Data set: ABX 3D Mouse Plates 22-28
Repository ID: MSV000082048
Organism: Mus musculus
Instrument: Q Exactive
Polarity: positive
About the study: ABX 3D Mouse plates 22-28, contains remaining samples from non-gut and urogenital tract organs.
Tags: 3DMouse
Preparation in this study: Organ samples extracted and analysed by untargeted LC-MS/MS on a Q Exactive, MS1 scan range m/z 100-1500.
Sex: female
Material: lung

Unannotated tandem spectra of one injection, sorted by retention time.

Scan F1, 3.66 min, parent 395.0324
100.058:31,168.905:31,349.027:96,352.016:51,367.038:913,370.023:35,385.049:1000,386.052:133,390.053:30

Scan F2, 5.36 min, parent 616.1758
498.150:181,499.155:30,557.163:505,558.162:64,616.176:1000

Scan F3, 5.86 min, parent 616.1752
222.079:31,277.899:29,310.712:27,498.150:199,504.259:31,544.519:33,557.162:675,558.169:55,616.177:1000

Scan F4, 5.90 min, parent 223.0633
53.926:139,57.910:152,62.068:170,84.960:200,141.959:200,146.168:157,155.975:198,176.981:964,199.996:1000,223.063:817

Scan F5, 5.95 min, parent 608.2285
210.967:87,228.978:125,356.764:63,367.195:329,503.187:1000,504.191:118

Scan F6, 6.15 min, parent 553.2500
149.937:39,198.974:1000,214.990:196,215.992:32,216.985:71,229.057:38,234.996:60,253.004:41,271.014:75,318.183:39,
337.272:40,397.294:44,412.157:39,461.203:707,462.207:65,553.249:248

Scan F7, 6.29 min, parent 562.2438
86.097:32,136.931:36,154.942:103,172.952:135,184.073:457,210.968:193,228.978:117,339.220:69,457.200:233,475.213:1000,
476.215:125,532.232:39

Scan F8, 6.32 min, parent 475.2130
57.912:62,64.958:67,127.164:73,136.931:106,154.942:353,172.952:412,210.968:312,228.978:163,394.736:92,457.202:100,
467.346:73,475.214:1000

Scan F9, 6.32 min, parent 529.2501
119.085:94,198.974:1000,214.989:98,280.719:55,313.272:66,437.202:505,529.252:87

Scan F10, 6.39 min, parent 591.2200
63.996:68,104.107:377,164.146:81,194.935:121,218.067:78,232.948:230,250.960:303,260.943:124,278.954:132,459.113:80,
471.181:131,499.172:1000,545.216:104

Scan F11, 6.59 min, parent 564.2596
82.037:31,85.995:33,136.931:87,154.942:350,172.952:323,184.073:86,188.924:39,199.186:36,210.968:349,226.940:64,
228.978:187,246.989:50,459.216:82,473.177:45,477.229:1000,478.232:189,495.239:42

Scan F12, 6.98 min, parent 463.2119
75.887:58,150.946:77,168.957:591,172.954:70,183.040:65,184.989:62,186.968:1000,204.978:354,210.968:102,224.983:379,
242.994:281,247.729:69,352.019:72,382.080:71,395.225:65,431.187:68,449.195:336,463.214:87

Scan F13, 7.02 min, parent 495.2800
88.862:49,89.059:60,98.984:354,155.010:927,179.221:71,183.041:1000,184.074:141,341.304:142,364.408:71,437.657:78

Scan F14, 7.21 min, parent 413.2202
78.977:39,81.993:34,111.063:37,176.142:42,200.921:44,293.178:355,311.188:1000,312.193:55,316.719:46,329.200:55,
367.215:166

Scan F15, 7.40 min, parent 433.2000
70.958:39,72.937:144,90.948:61,102.948:31,113.000:57,128.963:30,166.978:35,169.026:174,178.979:110,199.005:49,
227.052:43,297.952:35,357.151:53,358.170:35,359.167:1000,360.170:146,415.196:68

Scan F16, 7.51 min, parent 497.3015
85.121:64,98.984:315,104.107:265,155.010:713,183.041:1000,184.073:163,184.228:67

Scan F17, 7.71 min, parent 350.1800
50.992:31,90.947:48,98.868:38,305.118:77,307.135:514,309.150:972,327.161:1000,328.164:83

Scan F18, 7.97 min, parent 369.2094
56.965:35,194.088:28,233.826:28,294.114:27,369.209:1000

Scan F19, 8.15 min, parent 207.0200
84.960:34,115.964:1000,133.974:250,156.991:39,165.113:67,165.991:100,184.001:132

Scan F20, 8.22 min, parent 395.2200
116.972:362,116.984:212,131.000:155,145.015:159,158.995:323,167.036:118,170.995:201,173.010:636,174.990:644,177.005:307,
181.052:212,185.010:187,187.027:198,189.005:742,191.021:161,195.068:137,199.026:152,203.021:199,209.083:170,313.166:426,
331.177:1000,349.189:552

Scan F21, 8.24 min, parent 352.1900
72.937:36,307.135:250,309.150:323,311.166:200,327.161:154,329.177:1000,330.181:62,346.191:32,347.188:368,348.192:50

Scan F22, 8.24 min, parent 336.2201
56.965:39,295.193:130,313.204:1000,314.207:46,331.216:427

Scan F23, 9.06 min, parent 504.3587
51.932:58,58.927:47,71.975:47,184.889:65,247.128:60,305.130:399,305.908:71,361.192:1000,362.194:69,417.253:412,
418.255:69,473.318:264

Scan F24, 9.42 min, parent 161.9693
78.048:618,111.968:1000,116.054:523,122.083:723

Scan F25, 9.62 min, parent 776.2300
61.011:36,73.047:580,91.057:923,149.045:161,167.055:251,223.063:331,225.043:372,239.095:62,281.051:157,285.009:630,
299.061:969,300.063:46,303.054:52,313.835:42,355.070:1000,356.071:77,359.027:527,360.029:49,371.101:325,373.081:66,
429.087:72,612.050:46

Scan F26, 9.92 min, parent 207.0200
115.964:1000,116.972:57,133.974:298,156.991:53,165.991:90,184.001:122

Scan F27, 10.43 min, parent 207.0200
115.964:1000,133.975:279,165.991:82,184.002:142

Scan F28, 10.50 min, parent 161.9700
59.589:1000

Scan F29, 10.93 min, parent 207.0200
115.964:1000,133.975:292,165.991:73,184.001:141

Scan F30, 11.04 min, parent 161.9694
60.075:760,73.966:1000,84.919:816

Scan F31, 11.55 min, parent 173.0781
67.003:57,118.967:90,132.080:67,173.078:1000

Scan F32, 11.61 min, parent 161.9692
72.081:1000

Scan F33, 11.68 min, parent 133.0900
51.053:45,55.977:48,59.931:87,64.928:818,89.002:373,89.060:1000,98.007:82,117.959:76,118.967:205,123.964:919

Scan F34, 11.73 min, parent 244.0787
107.967:81,169.890:69,184.889:86,226.070:105,233.900:88,244.080:1000

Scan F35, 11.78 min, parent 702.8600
90.977:491,158.964:571,226.951:1000,294.938:48,362.926:146

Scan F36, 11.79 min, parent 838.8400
90.977:378,158.964:550,226.951:1000,294.938:34,362.926:135,430.914:87

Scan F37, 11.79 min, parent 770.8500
90.977:491,158.964:580,226.951:1000,294.939:35,362.926:143,430.909:47

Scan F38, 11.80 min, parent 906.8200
90.976:482,158.964:492,226.951:1000,294.938:36,362.926:217,430.912:102

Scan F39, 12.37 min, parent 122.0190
60.987:28,62.929:69,72.937:37,78.997:57,79.054:7,80.945:35,90.948:17,97.008:180,99.003:46,103.956:14,
104.009:39,116.966:82,120.023:19,122.019:1000
